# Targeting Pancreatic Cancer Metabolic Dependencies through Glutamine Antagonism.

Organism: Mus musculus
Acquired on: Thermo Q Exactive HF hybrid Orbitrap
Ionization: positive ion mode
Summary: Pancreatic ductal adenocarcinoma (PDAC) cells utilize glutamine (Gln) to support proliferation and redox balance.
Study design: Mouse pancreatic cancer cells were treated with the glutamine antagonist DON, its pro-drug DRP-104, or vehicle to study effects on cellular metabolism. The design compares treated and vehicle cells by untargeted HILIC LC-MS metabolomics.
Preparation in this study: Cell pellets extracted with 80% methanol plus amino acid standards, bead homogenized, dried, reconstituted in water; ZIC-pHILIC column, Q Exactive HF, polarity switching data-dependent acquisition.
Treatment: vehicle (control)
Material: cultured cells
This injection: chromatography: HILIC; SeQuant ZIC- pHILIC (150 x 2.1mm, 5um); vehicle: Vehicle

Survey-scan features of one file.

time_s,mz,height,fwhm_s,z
1494,78.0412,6.1e4,26,-
1494,121.8457,5.7e4,23,-
1494,78.0174,5.4e4,25,-
1494,77.9968,3.4e4,27,-
1496,128.5072,1.3e5,23,-
1496,129.4021,1.3e5,21,-
1496,121.9192,1.2e5,25,-
1496,78.0266,1.2e5,18,-
1496,129.4009,1.1e5,23,-
1496,128.9766,9.5e4,21,-
1496,78.0380,9.5e4,14,-
1496,488.8424,9.4e4,16,-
1496,78.0011,9.3e4,29,-
1496,121.8693,9.0e4,31,-
1496,129.0105,8.8e4,24,-
1496,78.0474,8.6e4,15,-
1496,121.8953,7.5e4,33,-
1496,128.8491,7.2e4,9,-
1496,121.9423,7.0e4,26,-
1496,488.8671,6.1e4,25,-
1496,202.1798,5.4e4,28,-
1496,78.0211,5.1e4,18,-
1496,213.0941,4.5e4,17,-
1498,169.9491,1.6e5,30,-
1498,234.9837,1.5e5,13,-
1498,274.9937,1.4e5,11,-
1498,78.0403,5.9e4,28,-
1498,660.7776,5.1e4,23,-
1498,121.9000,3.5e4,13,-
1499,290.8834,6.2e4,25,-
1499,168.9705,4.9e4,16,-
1499,121.8464,3.9e4,14,-
1500,129.0055,1.6e5,29,-
1500,121.9238,7.9e4,13,-
1500,78.0422,6.7e4,28,-
1500,168.9865,5.0e4,7,-
1501,78.0136,1.8e5,7,-
1501,78.0356,1.7e5,7,-
1501,487.6613,1.4e5,18,-
1501,78.0249,1.0e5,9,-
1501,362.0218,8.6e4,18,-
1501,78.0478,7.9e4,8,-
1501,129.0110,6.9e4,26,-
1501,357.9887,6.5e4,10,-
1501,140.9714,5.1e4,23,-
1501,170.0964,4.0e4,43,-
1504,121.9140,1.4e5,7,-
1505,121.9365,1.4e5,5,-
1505,78.0361,1.3e5,12,-
1505,78.0034,4.8e4,30,-
1505,621.3197,4.1e4,10,-
1505,228.1955,3.7e4,91,-
1506,130.1592,4.5e4,9,-
1506,185.1272,3.7e4,46,-
1509,180.9637,4.2e4,16,-
1509,78.0474,4.1e4,10,-
1511,164.9301,4.2e4,11,-
1512,121.8927,6.1e4,16,-
1514,78.0146,3.7e4,8,-
1526,228.0063,4.5e4,52,-
1535,226.9044,3.6e4,17,-
1537,186.9119,4.0e4,17,-
1541,290.8835,2.2e5,11,-
1541,356.8548,9.6e4,11,-
1542,184.9200,1.1e5,13,-
1542,396.8472,6.2e4,13,-
1544,103.9557,8.5e4,11,-
1544,372.8286,5.6e4,11,-
1544,412.8210,4.1e4,10,-
1545,188.1756,1.8e5,251,-
1545,306.8573,1.1e5,13,-
1547,266.8651,1.9e5,11,-
1548,103.9557,9.2e4,7,-
1548,212.1501,6.3e4,27,-
1548,388.8026,4.8e4,10,-
1550,78.9563,1.9e5,50,-
1550,200.8939,1.1e5,11,-
1550,322.8311,1.0e5,11,-
1550,709.9325,4.2e4,40,-
1550,121.9134,3.5e4,11,-
1551,282.8389,2.2e5,14,-
1551,212.0384,6.2e4,21,-
1551,404.7763,4.7e4,14,-
1555,338.8050,8.0e4,37,-
1559,354.7787,9.8e4,25,-
1559,232.0402,7.8e4,33,1
1559,420.7501,4.5e4,35,-
1559,121.9152,3.5e4,5,-
1561,216.8675,1.3e5,35,-
1561,421.1719,6.5e4,57,-
1561,212.1526,3.5e4,25,-
1562,96.9282,2.4e5,26,-
1563,232.8415,5.0e4,21,-
1563,121.9136,3.6e4,8,-
1565,314.7865,1.4e5,18,-
1565,245.9782,6.2e4,23,-
1565,300.8108,5.4e4,30,-
1565,316.7847,4.3e4,18,-
1566,370.7525,4.7e4,18,-
1566,288.0061,4.1e4,26,-
1569,436.7241,4.5e4,23,-
1570,103.9558,1.0e5,22,-
1570,138.9194,8.2e4,35,-
1577,322.8311,6.6e4,21,-
1581,200.8938,9.0e4,19,-
1585,266.8651,1.5e5,18,-
1585,103.9558,8.6e4,14,-
1585,146.9255,6.8e4,26,-
1585,212.1513,6.6e4,41,-
1587,306.8572,8.2e4,17,-
1587,212.0371,4.6e4,8,-
1590,184.9199,7.0e4,24,-
1590,121.9142,3.5e4,12,-
1592,228.0063,4.1e4,39,-
1594,250.8912,1.1e5,28,-
1594,180.9038,4.6e4,36,-
1595,202.8856,3.6e4,21,-
1596,290.8833,6.5e4,31,-
1602,212.1503,7.6e4,18,-
1606,274.9095,8.7e4,102,-
1606,212.0386,6.9e4,6,-
1606,121.9133,3.4e4,14,-
1608,234.9174,2.2e5,113,-
1608,340.8812,4.1e4,84,-
1609,168.9460,8.3e4,109,-
1610,212.0403,5.3e4,7,1
1610,226.9042,3.9e4,113,-
1615,103.9558,8.4e4,11,-
1619,212.1524,5.7e4,6,1
1621,212.1505,7.9e4,41,1
1627,212.0343,6.7e4,40,-
1628,212.0386,8.0e4,38,1
1631,103.9558,8.6e4,18,-
1637,121.9153,3.6e4,19,-
1638,228.1956,3.7e4,149,-
1643,103.9558,8.7e4,26,-
1653,121.9168,3.7e4,18,-
1654,710.2192,3.6e4,12,-
1656,212.0402,6.2e4,10,-
1658,709.9315,4.9e4,8,-
1664,168.0688,9.1e4,52,-
1669,212.1486,3.9e4,14,-
1671,121.9153,4.0e4,22,-
1672,212.1509,8.4e4,47,-
1678,103.9558,8.8e4,21,-
1678,121.9135,3.7e4,7,-
1686,212.0343,7.3e4,62,-
1686,121.9148,4.0e4,15,-
1700,212.1492,6.9e4,6,-
1703,212.1521,6.9e4,14,-
1708,212.1500,7.8e4,14,-
1711,103.9558,8.3e4,22,-
1711,121.9120,3.5e4,8,-
1712,212.0391,8.2e4,42,1
1715,212.0344,6.7e4,66,-
1724,121.9111,3.9e4,15,-
1727,709.7900,3.9e4,18,-
1730,212.1510,8.8e4,8,-
1735,252.0482,5.0e4,84,-
1739,103.9558,7.6e4,26,-
1739,212.1494,6.3e4,7,-
1753,212.1492,5.6e4,18,-
1755,212.0391,9.8e4,36,1
1755,121.9088,3.9e4,15,-
1757,121.9107,3.8e4,6,-
1763,103.9558,8.2e4,26,-
1766,212.1518,8.8e4,28,-
1767,212.0406,7.0e4,7,-
1775,212.1500,8.9e4,15,-
1783,212.0403,8.3e4,12,-
1790,212.1496,7.6e4,12,-
1792,212.0343,5.1e4,15,-
